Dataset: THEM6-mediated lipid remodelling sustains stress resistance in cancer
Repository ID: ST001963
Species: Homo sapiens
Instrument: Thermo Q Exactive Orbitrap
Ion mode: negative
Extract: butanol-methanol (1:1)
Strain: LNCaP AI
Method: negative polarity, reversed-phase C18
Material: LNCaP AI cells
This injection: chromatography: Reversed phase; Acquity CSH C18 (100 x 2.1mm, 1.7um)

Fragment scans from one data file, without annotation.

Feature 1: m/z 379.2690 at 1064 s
strong (>30%): 139.0071 148.0252 213.9486 296.2738

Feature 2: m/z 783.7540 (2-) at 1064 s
strong (>30%): 139.1092 176.9361 193.9263 194.9476 198.5550 198.9177 216.9297 304.2939 327.9097 330.6674 431.2698 628.1922 672.8984 828.6407

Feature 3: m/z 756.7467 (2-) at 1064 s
strong (>30%): 147.6862 216.9280 222.6976 448.3215 841.0737 1200.7681

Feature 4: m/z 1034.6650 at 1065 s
strong (>30%): 96.0889 254.9384 464.8751 499.0355 499.1837 546.1621 616.2012 713.7250 740.7264 960.6250 975.6066

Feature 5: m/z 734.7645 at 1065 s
strong (>30%): 96.9697 176.9367 216.9285
medium (5-30%): 78.9589 90.9060 141.9554 177.9645 181.9420 182.9782 202.8283 318.2473 376.0979 582.1347 706.9792

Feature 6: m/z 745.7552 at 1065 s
strong (>30%): 96.9700
medium (5-30%): 78.9588 176.9362 198.9180 216.9277 263.2832 308.7476

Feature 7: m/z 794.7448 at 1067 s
strong (>30%): 96.9698 198.9191 464.7882 526.7473 544.7545 562.7690 580.7747
medium (5-30%): 121.9503 176.9360 315.1588 338.9649 482.8017 598.7867 646.4977

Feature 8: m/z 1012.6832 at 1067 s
strong (>30%): 75.9838 78.9586 96.9695 191.7888 213.2564 277.7799 445.0782 446.0439 566.7319 584.7512 745.7412 863.6256

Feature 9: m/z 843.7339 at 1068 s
strong (>30%): 61.0331 96.9697 125.8625 172.8837 204.0089 270.9984 437.3265 449.1944 717.6246 755.3804

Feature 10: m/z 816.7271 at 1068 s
strong (>30%): 78.9587 96.9697 566.7395 584.7511 602.7547
medium (5-30%): 83.0002 105.0204 305.0043 425.3500 536.1199 546.1879 548.7255 620.7729 628.6868

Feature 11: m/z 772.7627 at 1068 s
strong (>30%): 96.9696 176.9365 194.9468 424.7945 442.8081 460.8174 478.8279
medium (5-30%): 161.9216 340.8613 347.1735 402.8101 522.7715 558.7911 622.3476

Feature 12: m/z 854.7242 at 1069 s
strong (>30%): 96.9697 115.8700 127.1170 198.9185 216.9290 237.2169 427.8010 637.6572

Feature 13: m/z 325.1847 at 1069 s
strong (>30%): 325.1847
weak (<5%): 50.0659 78.9812 96.8944 169.8244 183.0120 241.1354

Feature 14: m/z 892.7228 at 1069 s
strong (>30%): 96.9697 198.9191 526.7505 544.7537 598.7933
medium (5-30%): 194.9469 214.8771 216.9299 251.1141 384.3399

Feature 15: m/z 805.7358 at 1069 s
strong (>30%): 96.9697 216.9299
medium (5-30%): 78.9587 101.8643 146.1769 176.9352 198.9164 405.7454 445.0324 464.0102 542.4880 571.4286 704.0333 773.5089

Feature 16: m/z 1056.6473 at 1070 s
strong (>30%): 361.2419 396.7564 472.1658 492.2732 518.1064 690.6680 708.6791 726.6915

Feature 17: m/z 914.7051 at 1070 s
strong (>30%): 96.9696 566.7404 584.7496
medium (5-30%): 112.1194 194.9472 198.9178 216.9288 319.1195 760.5490 764.9221 813.6671 859.1398 863.6398

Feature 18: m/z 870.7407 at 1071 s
strong (>30%): 194.9477 291.6897 298.8936 318.8759 376.0422 449.7712 478.8281

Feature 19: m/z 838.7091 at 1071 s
strong (>30%): 67.9567 88.9658 230.1751 268.7523 674.4758 697.4920

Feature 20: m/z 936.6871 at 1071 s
strong (>30%): 96.9697 650.6797 668.6860 686.7029 722.7247
medium (5-30%): 78.9588 87.9882 146.8585 198.9187 323.8208 404.0613

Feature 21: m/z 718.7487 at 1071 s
strong (>30%): 61.9092 130.0522 289.0585 474.5112 537.7726 548.7239 566.7393

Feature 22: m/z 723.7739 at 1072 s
strong (>30%): 96.9698 176.9364 194.9466
medium (5-30%): 78.9586 216.9294 519.6854 717.5378

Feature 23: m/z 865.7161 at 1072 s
strong (>30%): 96.9697
medium (5-30%): 78.9587 79.9950 198.9196 608.7893

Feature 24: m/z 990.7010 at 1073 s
strong (>30%): 72.8822 73.9279 96.9697 141.8646 176.9369 194.9477 253.0936 473.2573 538.7833 544.7546 598.7859 708.8788

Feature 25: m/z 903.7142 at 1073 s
strong (>30%): 96.9696 198.9185 216.9282
medium (5-30%): 78.9589 101.0602 141.0003 176.9359 194.9471 244.9194 541.8336 544.4954 808.6792

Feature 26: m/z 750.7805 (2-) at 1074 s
strong (>30%): 420.8235 438.8356 456.8462
medium (5-30%): 194.9475 212.0213 216.9285 318.8778 321.5912 411.0295 614.8978 842.1498 1169.1429 1456.9366

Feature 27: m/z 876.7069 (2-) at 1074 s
strong (>30%): 131.8517 135.0574 185.0100 198.9190 216.9281 248.9839 411.1479 427.1620 626.7166 891.1877 1084.2115 1169.8450

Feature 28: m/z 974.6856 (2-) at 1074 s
strong (>30%): 198.9176 216.9275 288.2699 415.8923 446.9268 617.7144 652.0639 662.7525 693.7176 702.7198 813.7216 1333.8660 1746.8950 1834.2057

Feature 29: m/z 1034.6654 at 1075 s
strong (>30%): 96.9695 722.7145 740.7311
medium (5-30%): 78.9590 90.0500 426.3268 453.0196

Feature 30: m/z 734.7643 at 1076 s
strong (>30%): 96.9697 176.9365 194.9468 216.9288
medium (5-30%): 78.9589 174.9433 198.9168 212.2102 251.0427 266.1746 293.2456 342.2942 379.9202
